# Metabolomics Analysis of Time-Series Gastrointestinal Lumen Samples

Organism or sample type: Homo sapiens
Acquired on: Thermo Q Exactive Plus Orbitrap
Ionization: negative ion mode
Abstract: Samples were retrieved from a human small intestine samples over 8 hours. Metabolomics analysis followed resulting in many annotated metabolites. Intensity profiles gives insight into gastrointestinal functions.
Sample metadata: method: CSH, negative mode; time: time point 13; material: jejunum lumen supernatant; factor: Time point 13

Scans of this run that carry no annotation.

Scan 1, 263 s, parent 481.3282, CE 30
433.5492(100) / 273.3747(94) / 467.8052(93) / 412.6331(84) / 103.6622(81) / 77.3861(81)

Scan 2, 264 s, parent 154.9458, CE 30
154.9458(100) / 72.9916(4)

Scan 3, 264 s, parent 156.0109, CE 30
156.0108(100) / 92.0489(47) / 79.9795(4) / 78.9715(2)

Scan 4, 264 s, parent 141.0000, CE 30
77.1285(100) / 119.8633(96) / 113.2419(94) / 90.6613(93) / 77.8661(92)

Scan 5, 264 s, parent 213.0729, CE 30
213.0769(100) / 149.1151(10) / 147.0994(5) / 93.0522(2) / 142.0033(2) / 92.0489(2) / 157.0143(2) / 136.0422(1) / 156.0108(1) / 140.9998(1)

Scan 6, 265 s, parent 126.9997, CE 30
122.8206(100)

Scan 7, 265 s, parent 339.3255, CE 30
339.3253(100) / 84.8291(2)

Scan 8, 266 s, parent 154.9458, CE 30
154.9458(100) / 72.9914(4) / 110.1073(1) / 73.9793(1) / 134.9733(1)

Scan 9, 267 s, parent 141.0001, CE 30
77.9884(100) / 84.8185(92) / 77.5689(91)

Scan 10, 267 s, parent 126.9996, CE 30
97.2420(100) / 89.8035(89)

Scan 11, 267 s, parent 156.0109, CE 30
156.0109(100) / 92.0489(51)

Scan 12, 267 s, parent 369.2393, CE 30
197.1109(100) / 304.2036(24) / 143.1363(18) / 184.8820(18) / 80.1143(17)

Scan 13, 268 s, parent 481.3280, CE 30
391.2296(100) / 291.1201(89) / 76.8811(82) / 320.2887(80) / 188.1834(69)

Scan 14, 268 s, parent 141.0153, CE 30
73.5287(100) / 76.1916(91) / 80.7344(87) / 93.3378(84) / 95.9393(80)

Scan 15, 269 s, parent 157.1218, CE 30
157.1218(100) / 113.9246(53) / 98.9374(13) / 93.0519(6) / 75.0071(4) / 113.0955(4) / 93.0866(2)

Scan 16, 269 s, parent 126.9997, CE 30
90.7319(100)

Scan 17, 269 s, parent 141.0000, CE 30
126.5226(100) / 132.3468(97) / 79.2081(90) / 71.5991(85)

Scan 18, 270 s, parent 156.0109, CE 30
156.0109(100) / 92.0490(50) / 78.9716(2)

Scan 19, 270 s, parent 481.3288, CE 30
156.1378(100) / 88.0909(98) / 456.2393(88) / 142.0938(75)

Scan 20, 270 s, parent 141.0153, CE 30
87.7329(100) / 102.8687(95) / 102.7782(93)

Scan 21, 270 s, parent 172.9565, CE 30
154.9457(100) / 172.9564(20)

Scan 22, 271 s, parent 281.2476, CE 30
281.2476(100) / 83.9493(1)

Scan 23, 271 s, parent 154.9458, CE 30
154.9458(100) / 72.9914(2) / 151.1253(1) / 112.0799(1)

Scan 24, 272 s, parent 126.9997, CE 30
126.9036(100) / 126.8938(21)

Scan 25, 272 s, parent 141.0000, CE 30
86.8645(100) / 127.0858(100) / 77.8781(83) / 79.0646(82) / 79.9407(81) / 73.0581(78) / 81.0213(78) / 71.0519(77) / 131.8451(76)

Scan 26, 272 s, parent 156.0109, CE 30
156.0108(100) / 92.0490(46) / 79.9795(4) / 78.9718(3)

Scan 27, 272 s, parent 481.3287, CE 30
199.3452(100) / 391.2336(79) / 328.8198(54) / 451.2582(46)

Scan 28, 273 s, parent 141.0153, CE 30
97.7336(100) / 87.2682(95) / 137.9393(91) / 116.5203(87)

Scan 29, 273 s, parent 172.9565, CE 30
154.9458(100) / 172.9564(19)

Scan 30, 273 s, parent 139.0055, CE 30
96.9584(100) / 139.0053(26)

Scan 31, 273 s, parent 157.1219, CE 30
157.1218(100) / 113.9245(63) / 98.9378(14) / 93.0525(11) / 113.0962(3) / 96.9749(3) / 92.0488(3)

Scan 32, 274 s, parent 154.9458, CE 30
154.9458(100) / 72.9915(2) / 142.0774(1) / 127.0761(1)

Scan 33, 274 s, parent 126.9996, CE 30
103.2537(100) / 72.7321(96) / 91.4205(91) / 91.2285(84)

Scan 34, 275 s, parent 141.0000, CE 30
77.2525(100) / 77.8881(70)

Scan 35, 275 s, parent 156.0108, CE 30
156.0109(100) / 92.0489(47) / 79.9795(4)

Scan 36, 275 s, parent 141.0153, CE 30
73.2099(100) / 78.7876(93)

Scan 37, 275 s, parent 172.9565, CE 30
154.9458(100) / 172.9564(20)

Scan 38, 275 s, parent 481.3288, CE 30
391.2335(100) / 411.3679(56) / 353.1472(55) / 221.0315(51) / 249.7996(44)

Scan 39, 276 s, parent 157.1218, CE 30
157.1219(100) / 113.9245(62) / 98.9377(13) / 75.0072(10) / 93.0524(6) / 114.0257(3) / 113.0955(3) / 81.8774(3)

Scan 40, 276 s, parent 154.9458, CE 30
154.9458(100) / 72.9913(2) / 120.9451(1)

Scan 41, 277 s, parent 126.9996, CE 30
79.1715(100)

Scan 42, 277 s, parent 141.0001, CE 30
113.9492(100) / 105.4871(96) / 77.0375(91)

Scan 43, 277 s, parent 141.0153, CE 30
141.0180(100)

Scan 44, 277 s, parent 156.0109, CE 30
156.0109(100) / 92.0489(46) / 79.9795(4) / 78.9718(3)

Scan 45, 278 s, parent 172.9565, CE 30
154.9458(100) / 172.9564(21)

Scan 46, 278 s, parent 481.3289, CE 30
467.7679(100) / 149.6538(70) / 118.5533(67)

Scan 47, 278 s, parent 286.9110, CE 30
232.9236(100) / 214.9127(8)

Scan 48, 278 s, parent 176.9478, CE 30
156.9415(100) / 176.9480(17) / 94.9789(11) / 158.9373(10)

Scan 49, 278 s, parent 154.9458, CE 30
154.9458(100) / 72.9915(4)

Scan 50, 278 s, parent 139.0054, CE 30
96.9584(100) / 139.0055(30) / 73.8736(4)

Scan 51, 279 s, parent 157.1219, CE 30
157.1220(100) / 113.9247(59) / 98.9375(13) / 75.0070(5) / 96.9750(4) / 113.0955(4) / 93.0523(4) / 108.1300(2)

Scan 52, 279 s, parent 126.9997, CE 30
99.6649(100) / 120.6410(86) / 110.6785(85)

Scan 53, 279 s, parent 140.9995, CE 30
88.1925(100) / 87.2540(91) / 82.4187(90)

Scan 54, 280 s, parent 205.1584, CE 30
205.1584(100) / 158.5907(2)

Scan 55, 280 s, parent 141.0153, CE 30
108.9731(100) / 91.9419(75)

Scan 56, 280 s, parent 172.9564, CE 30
154.9458(100) / 172.9565(20)

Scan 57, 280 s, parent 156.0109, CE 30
156.0109(100) / 92.0490(44) / 79.9794(3)

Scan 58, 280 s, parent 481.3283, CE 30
391.2332(100) / 412.9333(98) / 203.0833(92) / 71.9388(77) / 122.1106(75) / 213.8580(72)

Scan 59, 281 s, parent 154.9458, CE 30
154.9457(100) / 72.9914(2) / 93.0281(1)

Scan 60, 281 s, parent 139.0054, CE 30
96.9586(100) / 139.0053(34) / 86.9827(6) / 73.3855(5) / 119.7393(5) / 112.5590(4)

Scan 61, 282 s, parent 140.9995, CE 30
112.8905(100) / 109.0843(99) / 118.0429(87) / 118.9901(84) / 79.0448(83) / 135.8396(82) / 127.9524(82) / 123.1059(73) / 82.0115(65)

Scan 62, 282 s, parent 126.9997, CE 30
103.5538(100) / 121.6014(92) / 111.6175(91) / 111.8573(88) / 102.4715(85)

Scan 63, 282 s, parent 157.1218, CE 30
157.1218(100) / 113.9246(64) / 98.9373(14) / 93.0524(5) / 113.0956(3) / 96.9744(3)

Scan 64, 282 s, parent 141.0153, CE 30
72.0759(100) / 105.0116(90) / 131.8988(86) / 100.9765(86) / 96.0763(85) / 101.9729(85) / 92.0868(76) / 94.0613(75) / 90.9318(74) / 79.9567(74)

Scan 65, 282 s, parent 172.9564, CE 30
154.9457(100) / 172.9564(21)

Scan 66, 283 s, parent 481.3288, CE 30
391.2332(100) / 141.5466(75) / 164.5069(69) / 189.5698(68) / 243.5041(67) / 112.3673(65) / 179.9491(65) / 75.5676(59) / 85.9723(56)

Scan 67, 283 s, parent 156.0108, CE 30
156.0109(100) / 92.0490(46) / 78.9718(3) / 79.9793(3)

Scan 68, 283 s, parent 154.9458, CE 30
154.9458(100) / 76.9929(1) / 102.1158(1)

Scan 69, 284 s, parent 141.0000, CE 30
104.7026(100) / 85.8572(82) / 126.6050(79) / 104.0545(79) / 70.3076(75)

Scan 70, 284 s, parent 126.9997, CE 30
109.2611(100) / 113.0772(100)

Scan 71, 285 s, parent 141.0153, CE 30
137.9125(100) / 133.9699(96) / 109.1172(95) / 112.9708(90) / 131.9041(89) / 100.1387(89) / 126.0130(87) / 103.1418(83) / 78.0872(83) / 125.1203(83)

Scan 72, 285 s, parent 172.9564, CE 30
154.9457(100) / 172.9564(21)

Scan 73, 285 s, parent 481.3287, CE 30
201.2392(100) / 391.2346(97) / 156.9729(54) / 76.9926(51)

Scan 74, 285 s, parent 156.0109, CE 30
156.0109(100) / 92.0490(43) / 78.9717(4)

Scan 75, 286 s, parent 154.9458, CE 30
154.9458(100) / 72.9913(2) / 79.1382(1)

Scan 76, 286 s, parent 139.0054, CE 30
96.9584(100) / 139.0052(31)

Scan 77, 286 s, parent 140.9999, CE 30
83.6187(100) / 88.2255(87) / 71.0978(87)

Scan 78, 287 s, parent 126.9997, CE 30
73.3709(100) / 97.4939(94)

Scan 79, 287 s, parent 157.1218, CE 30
157.1219(100) / 113.9246(74) / 98.9376(15) / 93.0526(12) / 113.0959(4) / 96.9751(4) / 75.0071(4)

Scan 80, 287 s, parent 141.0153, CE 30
98.9541(100) / 75.4470(95)

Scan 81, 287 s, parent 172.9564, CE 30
154.9457(100) / 172.9564(20)

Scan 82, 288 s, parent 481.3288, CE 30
201.2343(100) / 195.1418(64) / 391.2291(54) / 292.9597(47) / 298.0710(43)

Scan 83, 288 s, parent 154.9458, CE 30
154.9458(100) / 72.9913(2)

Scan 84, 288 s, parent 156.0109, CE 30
156.0108(100) / 92.0490(48) / 79.9796(2)

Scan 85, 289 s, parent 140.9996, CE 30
85.0865(100) / 93.1629(96) / 70.5276(94) / 121.4292(90) / 70.0021(84)

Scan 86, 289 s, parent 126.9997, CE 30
84.9104(100)

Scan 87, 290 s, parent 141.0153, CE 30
141.0190(100) / 103.9051(99) / 118.0987(94) / 98.9547(90)

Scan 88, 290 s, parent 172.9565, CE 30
154.9458(100) / 172.9564(21)

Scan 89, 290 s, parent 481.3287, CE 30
304.2159(100) / 156.5307(34) / 81.9986(33)

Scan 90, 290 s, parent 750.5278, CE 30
714.5544(100) / 750.5295(65) / 89.0228(24) / 283.2633(19) / 396.1913(18) / 579.0626(17)

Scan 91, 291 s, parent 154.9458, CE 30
154.9457(100) / 72.9915(2) / 137.0816(1)

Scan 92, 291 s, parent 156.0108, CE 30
156.0109(100) / 92.0489(44) / 79.9794(3)

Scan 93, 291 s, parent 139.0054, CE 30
96.9585(100) / 139.0055(29)

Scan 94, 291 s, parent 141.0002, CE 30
79.0171(100) / 78.9010(96) / 72.7127(95)

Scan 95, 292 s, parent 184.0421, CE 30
184.0421(100) / 166.0314(10) / 76.9684(7) / 94.9793(2) / 182.0265(2)

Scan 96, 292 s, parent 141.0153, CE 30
113.2976(100)

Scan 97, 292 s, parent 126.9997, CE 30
95.0892(100) / 70.3852(97) / 108.7311(94) / 96.2173(93)

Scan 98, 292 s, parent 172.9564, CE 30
154.9457(100) / 172.9563(19)

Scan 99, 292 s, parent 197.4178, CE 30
154.9453(100) / 145.7223(84) / 108.4870(80) / 100.6116(77) / 195.2014(74) / 120.8823(71)

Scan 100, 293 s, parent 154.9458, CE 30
154.9458(100) / 72.9913(2)

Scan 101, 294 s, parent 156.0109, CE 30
156.0109(100) / 92.0490(48) / 78.9717(3)

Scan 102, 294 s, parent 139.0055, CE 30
96.9585(100) / 139.0058(28)

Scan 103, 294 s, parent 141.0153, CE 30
141.0170(100) / 98.9426(77) / 88.0362(71) / 117.9665(65)

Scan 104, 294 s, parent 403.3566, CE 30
403.3565(100) / 361.3477(2)

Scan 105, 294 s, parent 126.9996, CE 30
104.8802(100) / 89.0971(87) / 112.0452(86) / 117.9620(83) / 77.9819(81) / 89.0594(80) / 114.9477(78) / 105.9034(76) / 98.0353(76) / 124.0917(75)

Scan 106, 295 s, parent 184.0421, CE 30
184.0420(100) / 166.0315(11) / 76.9684(6) / 182.0258(4) / 94.9790(2) / 182.0599(1) / 166.0857(1)

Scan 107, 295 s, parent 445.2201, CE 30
331.2663(100) / 313.2564(63) / 191.0552(25) / 415.3069(13) / 295.2438(11) / 77.8908(6) / 145.0832(6) / 122.0427(5) / 80.1120(5)

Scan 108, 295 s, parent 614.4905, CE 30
482.2977(100) / 306.3210(21) / 480.2231(19) / 503.0712(18) / 415.0273(17) / 473.5610(16) / 126.8961(13)

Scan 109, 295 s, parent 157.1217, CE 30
157.1218(100) / 113.9246(55) / 98.9377(12) / 93.0523(9) / 113.0954(5) / 75.0071(4) / 96.9743(4) / 80.8684(2)

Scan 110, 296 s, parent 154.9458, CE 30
154.9458(100) / 72.9913(2) / 113.0587(1)

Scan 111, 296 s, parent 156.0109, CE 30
156.0109(100) / 92.0489(45) / 79.9795(3) / 78.9716(3)

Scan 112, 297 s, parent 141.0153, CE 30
87.8759(100) / 110.1533(92) / 86.8521(90)

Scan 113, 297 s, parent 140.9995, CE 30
106.7341(100)

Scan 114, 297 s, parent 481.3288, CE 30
203.0724(100) / 391.2331(81) / 185.9771(64) / 119.8379(57) / 84.0104(55)

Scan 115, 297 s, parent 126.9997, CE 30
87.8833(100)

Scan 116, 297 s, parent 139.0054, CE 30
96.9586(100) / 139.0059(39) / 79.9811(5)

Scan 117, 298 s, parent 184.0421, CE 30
184.0420(100) / 166.0314(9) / 76.9682(4) / 94.9793(2)

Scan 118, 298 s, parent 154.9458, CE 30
154.9458(100) / 72.9914(4) / 92.0489(1)
